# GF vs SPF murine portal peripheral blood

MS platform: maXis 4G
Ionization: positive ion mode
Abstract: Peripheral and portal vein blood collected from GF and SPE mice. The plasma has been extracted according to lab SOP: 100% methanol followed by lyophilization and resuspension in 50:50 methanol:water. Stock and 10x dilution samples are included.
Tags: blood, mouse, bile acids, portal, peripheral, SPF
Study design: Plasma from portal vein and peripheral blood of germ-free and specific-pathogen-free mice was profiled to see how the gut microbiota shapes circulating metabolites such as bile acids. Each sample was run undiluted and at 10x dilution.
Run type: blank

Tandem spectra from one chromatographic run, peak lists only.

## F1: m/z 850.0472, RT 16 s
807.9985=100;850.0532=28;808.9995=16;248.9151=9;563.9632=5;675.9857=5;245.9357=5;391.9338=5;258.9666=5;299.9248=4;319.9303=4;230.9249=3;543.9554=3;338.9528=3;173.9904=3;249.9268=3;400.9896=3;339.9270=3;183.9522=3;318.9357=3;406.9559=3;656.0141=3;215.9642=2;193.9799=2;672.9957=2;210.9160=2;267.0092=2;302.9297=2;182.9707=2;234.9693=2;318.0341=2;228.9031=2;727.1260=2;226.0775=2;232.9240=2;246.9179=2

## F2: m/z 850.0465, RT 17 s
808.0012=100;675.9835=13;809.0051=11;850.0454=11;227.9224=5;243.9416=5;228.9089=5;299.9298=4;320.9058=4;319.9339=3;389.9365=3;810.0010=3;451.9544=3;523.9485=3;330.9903=3;431.9502=3;563.9526=3;543.9615=3;339.9433=3;236.7961=2;413.4426=2;257.9482=2;297.9338=2;655.9732=2;175.9944=2;221.9522=2;155.0097=2;693.9869=2;698.4540=2;173.0116=2;583.9751=2;623.0541=2;167.9263=2;565.9642=2;182.9673=2;229.9191=2

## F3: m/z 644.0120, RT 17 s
644.0193=100;393.3006=13;288.8799=11;337.1004=10;361.0414=9;530.9236=8;194.8792=8;554.1943=8;555.0633=8;225.9061=7;513.9480=7;498.7755=6;508.9629=6;551.8596=6;342.8723=6;223.0095=5;581.1415=5;334.9635=5;549.4077=5;629.2233=5;400.9072=5;423.7283=4;236.9329=3;487.7427=3

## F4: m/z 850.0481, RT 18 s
807.9997=100;809.0011=25;850.0391=19;227.9253=8;245.9410=7;675.9837=7;228.9144=6;523.9536=6;543.9549=5;811.0140=5;451.9517=5;248.9134=4;246.9204=4;154.9986=4;299.9245=3;431.9585=3;247.9340=3;504.8158=3;655.9791=3;337.9392=3;175.9875=3;693.9979=3;300.7542=3;809.9889=3;474.3556=3;149.9480=3;212.8944=3;183.9573=2;516.0154=2;225.9328=2;236.9584=2;424.8916=2;348.9664=2;429.9471=2;466.9839=2;676.9673=2

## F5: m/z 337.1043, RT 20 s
337.1060=100;169.0217=15;246.1869=15;237.2582=12;133.0040=12;325.1038=12;109.0663=11;186.9964=11;215.0578=11;172.9213=11;309.1046=11;335.1451=10;141.0511=9;309.1720=9;262.0707=8;281.0705=8;277.1774=8;263.0750=8;121.1057=8;139.0640=8;242.9496=8;254.0209=8;206.9900=7;193.9737=7;170.9199=6;137.1312=6;214.9166=6;307.0737=3

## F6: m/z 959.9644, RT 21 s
957.9885=100;922.0293=32;921.9942=28;804.3630=19;747.8619=19;769.4736=18;565.9703=17;616.3865=17;522.2272=17;409.1029=15;80.9475=13;382.7082=13;194.9493=13;248.9162=12;327.1001=12;646.1423=12;743.7390=11;277.0023=11;337.1089=11;699.2538=11;709.0062=11;677.9711=10;433.9394=10;503.8718=9;710.7864=9;910.9248=9;563.9232=8;249.9252=8;342.9154=8;728.8434=8;420.8410=8;619.9559=8;789.8318=8;826.9514=7;788.7586=4;924.0284=4

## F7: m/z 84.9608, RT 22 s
84.9608=100

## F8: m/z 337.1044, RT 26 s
337.1026=100;263.0569=18;206.8282=13;152.8851=12;229.0492=12;115.0315=10;267.0445=9;80.9484=9;127.0380=8;169.0174=8;146.9982=8;131.1655=8;261.9849=8;135.0138=7;200.8540=7;293.1820=7;331.8652=7;335.1263=7;287.2405=6;123.0818=6;154.8987=6;302.0039=6;334.0756=6;181.0887=5;216.0233=5;335.1646=5

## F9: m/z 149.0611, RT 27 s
84.9603=100;149.0641=20;130.9670=14;128.0016=9;112.9723=7;105.0352=6;123.0137=6;132.0045=6;102.9715=6;130.0329=6;88.9334=5;130.9252=5;98.8884=3

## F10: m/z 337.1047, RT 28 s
337.1035=100;233.8599=24;304.8676=24;280.1280=23;245.2273=23;262.9167=20;258.9906=19;328.1201=18;335.1006=16;261.9917=16;149.0122=15;271.1620=15;277.9442=13;201.0060=13;277.0017=12;292.0735=12;222.0347=11;273.0488=10;294.9624=10;266.8930=9;329.1974=8;277.2090=8;317.1538=8;174.9898=7;261.1537=7;78.9859=6

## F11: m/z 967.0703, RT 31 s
922.0096=100;923.0062=28;247.9323=12;414.9350=10;532.4469=9;523.8999=8;708.4926=8;644.2085=8;922.2127=8;530.4362=7;545.9560=7;894.8211=7;678.9779=6;921.9263=6;294.9254=6;772.7001=6;135.0032=5;274.8345=5;320.9221=5;321.9011=5;604.7264=5;656.9655=5;716.0086=5;246.9247=5;725.8145=5;789.9847=5;828.9523=5;922.0951=5;433.9309=5;546.9708=4;569.8168=4;718.1217=4;433.9594=4;514.8676=4;640.9274=4;444.1009=3

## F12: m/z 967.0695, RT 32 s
922.0245=100;923.0095=27;184.9413=11;118.0857=10;461.9345=9;481.7744=9;561.7436=9;677.9690=9;742.7175=9;198.9745=9;440.8128=9;183.0266=8;214.8646=8;903.7676=8;229.9225=8;270.9078=7;458.9743=7;814.9202=7;704.9661=7;776.0128=7;175.9916=7;923.0602=7;944.0302=7;225.9286=6;359.1809=6;748.7368=6;559.9995=5;807.7861=5;339.9304=5;403.0768=5;501.9475=5;835.8652=5;451.9532=5;622.9291=5;729.4297=5;313.0222=5
